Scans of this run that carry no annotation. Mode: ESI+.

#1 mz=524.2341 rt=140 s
96.078  47 / 140.070  999 / 141.072  76 / 365.108  67 / 463.184  283 / 464.186  126

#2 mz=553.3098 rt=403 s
553.306  999

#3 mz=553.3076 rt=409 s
553.305  999 / 553.807  596

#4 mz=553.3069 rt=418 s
133.087  24 / 553.306  999

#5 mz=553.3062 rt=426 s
553.307  999

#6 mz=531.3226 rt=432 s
89.060  107 / 101.061  87 / 131.070  50 / 133.087  999 / 139.088  53 / 145.087  126 / 146.092  40 / 175.097  53 / 177.115  378 / 178.119  59 / 221.142  59 / 283.179  48 / 470.196  46

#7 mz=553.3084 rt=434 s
133.087  19 / 177.114  20 / 553.307  999

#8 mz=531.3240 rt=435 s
89.061  137 / 101.061  39 / 102.068  55 / 124.082  77 / 131.071  43 / 133.088  999 / 134.090  50 / 139.087  58 / 145.087  75 / 155.102  69 / 175.100  37 / 177.114  289 / 178.118  79 / 189.114  51 / 221.140  39 / 283.180  67

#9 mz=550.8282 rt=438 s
89.060  183 / 101.066  119 / 133.088  999 / 145.088  153 / 166.091  117 / 177.115  288 / 188.103  123 / 194.103  144 / 305.159  164 / 349.189  156 / 393.213  164 / 405.213  167 / 437.239  235 / 449.240  179 / 481.263  270 / 493.271  131 / 525.287  171 / 537.287  272

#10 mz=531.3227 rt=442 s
89.061  121 / 101.060  40 / 102.071  31 / 124.082  36 / 131.070  49 / 133.088  999 / 134.090  84 / 135.097  35 / 145.087  122 / 146.094  56 / 155.101  35 / 175.096  44 / 177.113  307 / 178.116  51 / 195.126  33 / 239.149  47 / 283.176  45

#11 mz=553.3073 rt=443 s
89.060  13 / 101.062  15 / 131.071  10 / 133.087  115 / 134.089  13 / 145.086  23 / 155.100  12 / 166.092  12 / 177.113  46 / 437.235  9 / 537.293  9 / 553.306  999

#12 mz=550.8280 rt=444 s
89.061  224 / 131.073  121 / 133.087  999 / 134.091  111 / 144.080  122 / 145.087  81 / 166.093  140 / 177.114  459 / 194.106  85 / 305.168  95 / 349.187  93 / 393.221  115 / 437.234  156 / 449.238  128 / 481.266  178 / 493.269  89 / 525.291  134 / 537.296  140

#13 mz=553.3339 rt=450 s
89.061  89 / 101.060  68 / 117.094  26 / 124.083  27 / 131.071  60 / 133.088  999 / 134.090  78 / 145.087  103 / 155.102  38 / 175.099  45 / 177.114  358 / 178.118  29 / 189.114  75 / 195.123  28 / 221.141  52 / 239.148  25 / 283.177  28 / 371.228  37

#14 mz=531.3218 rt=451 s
89.060  173 / 101.061  146 / 124.082  47 / 131.073  42 / 133.087  999 / 134.091  106 / 145.087  167 / 155.099  41 / 177.114  322 / 183.116  34 / 189.115  39 / 221.140  47

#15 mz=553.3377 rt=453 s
89.061  104 / 101.060  60 / 102.068  31 / 124.081  29 / 131.070  47 / 133.087  999 / 134.091  55 / 139.087  49 / 145.088  88 / 146.094  27 / 155.101  21 / 175.099  25 / 177.114  360 / 178.120  35 / 189.114  24 / 221.141  51 / 265.166  27

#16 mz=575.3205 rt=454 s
133.088  26 / 177.113  12 / 575.320  999

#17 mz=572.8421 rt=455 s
89.061  201 / 101.061  82 / 133.087  999 / 134.090  112 / 144.080  118 / 166.093  130 / 177.114  263 / 188.104  153 / 261.135  85 / 305.163  90 / 349.188  118 / 393.214  135 / 437.243  219 / 481.268  242 / 525.292  181 / 526.302  87 / 537.290  95 / 569.325  144

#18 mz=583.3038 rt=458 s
133.088  85 / 177.114  26 / 581.294  39 / 583.306  999

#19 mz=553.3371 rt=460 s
89.060  118 / 101.061  66 / 102.068  30 / 124.082  33 / 131.071  58 / 133.087  999 / 134.091  70 / 139.088  29 / 145.087  139 / 146.095  25 / 155.100  35 / 175.099  33 / 177.114  335 / 178.117  33 / 189.114  45 / 221.140  52 / 239.151  28 / 265.167  24

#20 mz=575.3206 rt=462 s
89.061  43 / 101.060  25 / 102.069  10 / 124.083  8 / 131.072  21 / 133.088  270 / 134.091  20 / 145.088  32 / 146.093  8 / 155.101  9 / 175.098  19 / 177.114  97 / 178.117  12 / 189.116  14 / 221.140  18 / 283.177  9 / 569.323  8 / 575.320  999

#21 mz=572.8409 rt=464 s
89.060  92 / 101.060  91 / 102.069  40 / 131.073  43 / 133.087  999 / 134.091  68 / 144.079  62 / 145.087  100 / 155.100  38 / 177.115  380 / 188.105  40 / 189.113  33 / 221.142  41 / 305.163  33 / 437.240  43 / 481.264  53 / 525.290  57 / 569.314  40

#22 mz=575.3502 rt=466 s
89.061  131 / 101.061  76 / 102.069  31 / 124.082  36 / 131.071  52 / 133.088  999 / 134.091  81 / 139.087  28 / 145.088  103 / 146.094  26 / 155.101  47 / 175.099  40 / 177.114  432 / 178.117  29 / 189.114  41 / 221.141  60 / 239.151  30 / 371.233  25

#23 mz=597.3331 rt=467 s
89.060  6 / 133.086  44 / 177.114  17 / 393.211  5 / 525.292  7 / 597.332  999

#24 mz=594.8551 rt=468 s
89.060  124 / 133.087  999 / 134.090  62 / 144.078  130 / 145.087  67 / 166.092  130 / 177.114  309 / 188.103  98 / 221.141  73 / 305.163  71 / 349.186  115 / 393.214  91 / 437.240  112 / 481.266  156 / 525.291  164 / 537.292  80 / 569.318  139 / 581.317  88

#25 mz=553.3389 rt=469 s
89.061  143 / 101.061  73 / 102.069  38 / 124.081  36 / 131.071  62 / 133.087  999 / 134.090  54 / 145.087  113 / 155.101  34 / 175.099  47 / 177.114  412 / 178.117  46 / 189.113  37 / 195.124  26 / 221.139  60 / 239.152  29 / 283.176  26 / 327.207  27

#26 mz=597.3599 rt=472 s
87.045  22 / 89.060  108 / 99.045  20 / 101.061  67 / 102.068  25 / 124.082  34 / 131.072  62 / 133.087  999 / 134.091  68 / 145.087  89 / 155.099  28 / 175.098  49 / 177.113  426 / 178.117  45 / 189.113  43 / 221.139  70 / 239.151  21 / 283.178  29

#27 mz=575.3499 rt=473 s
89.060  115 / 101.060  90 / 102.069  23 / 131.071  45 / 133.087  999 / 134.090  77 / 145.087  93 / 146.095  25 / 155.101  43 / 175.098  45 / 177.114  391 / 178.117  34 / 189.114  45 / 215.132  26 / 219.124  26 / 221.142  56 / 283.177  26 / 327.205  29

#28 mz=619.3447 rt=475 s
89.060  7 / 101.061  7 / 133.087  93 / 134.091  9 / 145.087  7 / 175.098  7 / 177.115  36 / 221.140  8 / 481.264  7 / 525.297  6 / 619.344  999

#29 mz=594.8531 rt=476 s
89.060  130 / 101.061  61 / 124.081  27 / 131.072  61 / 133.087  999 / 134.090  53 / 139.087  28 / 145.087  93 / 155.101  31 / 175.099  53 / 177.114  407 / 178.116  28 / 189.114  54 / 195.124  28 / 221.140  82 / 437.241  33 / 481.268  28 / 569.317  29

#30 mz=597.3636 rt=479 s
89.060  109 / 101.060  83 / 102.068  29 / 124.082  38 / 131.071  68 / 133.087  999 / 134.091  86 / 139.087  21 / 145.087  89 / 146.094  22 / 155.101  49 / 175.097  56 / 177.113  399 / 178.118  35 / 189.113  37 / 221.140  77 / 265.166  27 / 371.231  23

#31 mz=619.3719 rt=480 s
89.061  115 / 101.060  73 / 102.068  25 / 117.091  26 / 131.071  60 / 133.087  999 / 134.091  80 / 139.086  22 / 145.087  87 / 155.100  35 / 175.098  49 / 177.114  394 / 178.116  42 / 189.114  40 / 219.124  23 / 221.140  75 / 265.165  22 / 283.178  31

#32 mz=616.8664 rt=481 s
89.061  105 / 101.060  71 / 102.068  23 / 131.071  59 / 133.087  999 / 134.090  40 / 145.087  75 / 155.103  39 / 175.098  39 / 177.114  411 / 189.113  43 / 221.141  69 / 265.166  22 / 283.181  27 / 327.205  25 / 481.259  24 / 525.295  35 / 613.342  21

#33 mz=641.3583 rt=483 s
89.061  49 / 101.061  24 / 124.082  10 / 131.071  24 / 133.087  407 / 134.090  30 / 145.087  33 / 146.094  11 / 155.100  22 / 175.098  22 / 177.113  176 / 178.118  17 / 189.114  14 / 219.125  12 / 221.142  31 / 327.204  10 / 371.230  12 / 641.359  999

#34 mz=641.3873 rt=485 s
89.061  97 / 101.061  78 / 131.072  65 / 133.087  999 / 134.090  63 / 145.087  85 / 155.100  41 / 175.098  58 / 177.114  401 / 178.117  41 / 189.114  31 / 219.124  20 / 221.140  83 / 239.151  22 / 265.167  30 / 283.179  23 / 327.204  21

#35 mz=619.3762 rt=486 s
89.060  115 / 101.060  64 / 131.071  48 / 133.087  999 / 134.092  49 / 139.086  25 / 145.087  91 / 155.101  48 / 161.099  25 / 175.097  76 / 177.114  386 / 178.117  35 / 189.114  57 / 215.130  29 / 221.140  75 / 265.167  27 / 283.178  36 / 327.202  27

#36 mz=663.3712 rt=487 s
89.061  28 / 101.061  18 / 117.091  8 / 124.081  8 / 131.072  17 / 133.087  309 / 134.090  22 / 145.087  24 / 146.093  7 / 155.101  10 / 175.098  17 / 177.114  141 / 178.118  13 / 189.113  7 / 221.140  27 / 265.168  10 / 283.177  8 / 663.372  999

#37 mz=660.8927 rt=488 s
89.061  134 / 101.061  59 / 131.071  61 / 133.087  999 / 134.090  63 / 144.078  47 / 145.086  83 / 166.091  51 / 175.097  41 / 177.114  438 / 188.105  44 / 189.114  38 / 221.141  81 / 265.167  43 / 481.267  51 / 525.291  49 / 569.317  78 / 613.346  41

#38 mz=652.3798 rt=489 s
89.061  113 / 101.061  115 / 133.088  999 / 134.091  81 / 144.078  111 / 166.091  96 / 177.113  445 / 221.140  103 / 305.161  71 / 349.183  87 / 393.213  71 / 437.237  128 / 481.270  134 / 525.292  136 / 569.327  128 / 613.345  132 / 650.348  94 / 650.848  114

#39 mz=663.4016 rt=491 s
89.060  104 / 101.060  67 / 117.092  26 / 131.071  77 / 133.087  999 / 134.090  64 / 139.086  23 / 145.087  73 / 146.093  23 / 155.101  41 / 175.099  73 / 177.114  389 / 178.117  40 / 189.114  31 / 219.124  23 / 221.140  94 / 265.166  45 / 309.191  23

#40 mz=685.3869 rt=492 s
89.061  62 / 101.060  27 / 124.081  17 / 131.071  39 / 133.087  565 / 134.091  35 / 145.088  58 / 155.100  24 / 161.101  13 / 175.098  39 / 177.114  262 / 178.118  26 / 189.115  19 / 219.124  19 / 221.140  54 / 265.166  19 / 283.179  15 / 685.385  999

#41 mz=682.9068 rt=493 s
89.060  111 / 101.060  56 / 131.072  98 / 133.087  999 / 134.091  49 / 145.087  85 / 155.101  35 / 175.099  51 / 177.114  424 / 178.117  38 / 188.106  35 / 189.114  40 / 221.139  89 / 437.237  32 / 481.266  32 / 525.294  44 / 569.320  43 / 613.346  34

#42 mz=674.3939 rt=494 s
89.060  151 / 131.070  72 / 133.087  999 / 166.093  90 / 177.114  382 / 188.108  120 / 221.139  87 / 305.158  110 / 349.186  86 / 437.235  105 / 481.265  132 / 525.288  139 / 569.320  160 / 613.344  149 / 669.374  88 / 672.363  100 / 672.863  113 / 674.386  104

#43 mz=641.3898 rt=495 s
89.061  140 / 101.062  62 / 113.061  62 / 124.079  41 / 131.071  64 / 133.087  999 / 134.091  102 / 145.086  73 / 146.094  37 / 155.099  53 / 175.099  68 / 177.114  381 / 179.130  46 / 215.130  49 / 221.140  56

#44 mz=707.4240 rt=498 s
89.060  85 / 101.061  56 / 117.091  29 / 131.072  79 / 133.087  999 / 134.091  81 / 145.087  67 / 155.101  47 / 175.098  69 / 177.113  454 / 178.117  39 / 189.114  34 / 215.129  27 / 219.124  24 / 221.140  111 / 265.167  31 / 283.177  25 / 309.193  26

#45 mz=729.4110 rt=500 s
89.060  53 / 101.060  27 / 117.091  12 / 131.072  41 / 133.087  462 / 134.090  40 / 145.087  31 / 155.101  16 / 175.097  33 / 177.114  207 / 178.117  18 / 189.114  12 / 215.131  14 / 219.126  19 / 221.141  46 / 265.166  20 / 327.203  13 / 729.412  999

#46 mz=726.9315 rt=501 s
89.060  101 / 101.060  47 / 131.071  71 / 133.087  999 / 134.090  46 / 144.077  42 / 145.087  54 / 166.091  40 / 175.098  57 / 177.114  475 / 188.104  36 / 221.139  100 / 265.164  43 / 309.194  29 / 481.268  33 / 569.318  50 / 613.348  55 / 657.375  37

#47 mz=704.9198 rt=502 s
89.061  99 / 101.061  67 / 131.072  97 / 133.087  999 / 134.091  79 / 145.085  70 / 155.100  53 / 166.090  31 / 175.097  67 / 177.114  565 / 178.117  47 / 188.103  55 / 219.125  33 / 221.140  115 / 265.165  47 / 525.295  31 / 569.325  34 / 657.374  47

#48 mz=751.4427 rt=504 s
89.061  102 / 101.061  71 / 117.091  35 / 131.071  107 / 133.087  999 / 134.091  62 / 145.087  77 / 146.094  22 / 155.100  38 / 175.099  74 / 177.114  524 / 178.117  53 / 189.112  27 / 219.125  33 / 221.139  110 / 265.167  39 / 309.193  33 / 371.231  27

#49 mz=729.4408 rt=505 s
89.061  112 / 101.060  92 / 117.091  49 / 131.071  93 / 133.087  999 / 134.089  81 / 145.088  76 / 155.099  45 / 175.098  90 / 177.113  517 / 178.118  48 / 189.114  33 / 199.125  31 / 215.130  41 / 221.140  148 / 236.144  31 / 265.167  48 / 327.203  34

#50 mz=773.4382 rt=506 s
89.061  42 / 99.045  10 / 101.061  29 / 117.091  14 / 131.071  38 / 133.087  335 / 134.090  27 / 145.086  15 / 155.103  10 / 175.098  30 / 177.114  167 / 178.116  17 / 215.128  9 / 219.126  15 / 221.140  47 / 265.170  14 / 569.320  10 / 773.438  999

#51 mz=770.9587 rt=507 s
89.060  144 / 101.061  80 / 117.093  46 / 131.071  57 / 133.087  999 / 134.090  43 / 145.087  67 / 166.091  55 / 175.096  82 / 177.114  464 / 178.118  50 / 188.103  54 / 221.140  113 / 481.270  81 / 525.291  55 / 569.321  78 / 613.344  63 / 657.375  53

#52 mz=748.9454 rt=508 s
89.060  122 / 101.060  83 / 133.087  999 / 134.090  66 / 144.080  88 / 145.088  77 / 166.091  51 / 175.098  89 / 177.114  777 / 210.117  59 / 215.130  65 / 221.140  148 / 265.160  61 / 437.238  56 / 525.286  66 / 569.310  67 / 613.344  107 / 748.935  57

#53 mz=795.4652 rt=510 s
87.046  29 / 89.061  98 / 101.060  91 / 117.091  35 / 131.071  73 / 133.088  999 / 134.090  63 / 145.086  76 / 146.095  28 / 175.099  91 / 177.114  479 / 178.119  58 / 189.113  38 / 199.128  30 / 219.125  39 / 221.140  141 / 265.170  41 / 309.191  37

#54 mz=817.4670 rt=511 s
87.046  8 / 89.061  16 / 117.091  12 / 127.075  9 / 131.071  10 / 133.087  251 / 134.091  27 / 139.086  8 / 145.087  14 / 175.098  24 / 177.114  104 / 178.119  13 / 219.125  20 / 221.140  32 / 265.169  12 / 353.220  11 / 815.494  11 / 817.467  999

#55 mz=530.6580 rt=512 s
89.061  96 / 99.046  30 / 101.060  47 / 102.068  214 / 103.076  36 / 117.092  36 / 124.082  145 / 131.072  61 / 133.087  999 / 134.091  56 / 145.087  115 / 146.094  56 / 147.100  44 / 155.101  75 / 177.114  311 / 178.117  29 / 221.142  55 / 265.163  33

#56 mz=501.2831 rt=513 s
89.060  73 / 102.068  307 / 103.077  374 / 111.074  52 / 117.092  27 / 124.082  280 / 131.072  43 / 133.087  999 / 134.091  69 / 140.095  37 / 146.095  94 / 147.103  106 / 155.101  170 / 168.108  31 / 175.099  34 / 177.114  301 / 221.140  41 / 501.283  958

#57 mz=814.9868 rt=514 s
89.061  146 / 101.062  73 / 131.072  148 / 133.088  999 / 145.086  57 / 175.101  75 / 177.114  627 / 188.106  74 / 221.140  117 / 232.133  85 / 437.244  66 / 613.344  59 / 657.369  99 / 806.968  60 / 814.984  101

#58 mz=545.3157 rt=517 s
89.062  11 / 101.061  11 / 102.069  17 / 103.077  23 / 124.083  21 / 131.074  11 / 133.087  145 / 134.091  12 / 144.077  8 / 146.094  9 / 147.103  8 / 151.086  13 / 155.101  13 / 166.091  8 / 173.100  14 / 177.113  56 / 221.141  12 / 545.310  999

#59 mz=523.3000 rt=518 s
89.061  65 / 102.069  328 / 103.076  309 / 111.074  40 / 117.092  55 / 118.081  43 / 124.082  248 / 131.071  36 / 133.087  866 / 134.090  48 / 140.098  37 / 146.096  162 / 147.103  165 / 155.101  152 / 175.100  36 / 177.114  312 / 221.143  38 / 523.296  999

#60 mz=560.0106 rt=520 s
89.060  43 / 101.062  71 / 102.069  160 / 103.077  62 / 124.082  81 / 133.087  999 / 134.091  80 / 145.087  44 / 146.094  57 / 147.105  120 / 155.101  163 / 175.100  52 / 177.114  365 / 221.142  50 / 265.166  43

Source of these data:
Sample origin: Nostoc calcicola
Mass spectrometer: impact
Fraction: BA7
Dataset: Fractionation of strain 142 and 5
MassIVE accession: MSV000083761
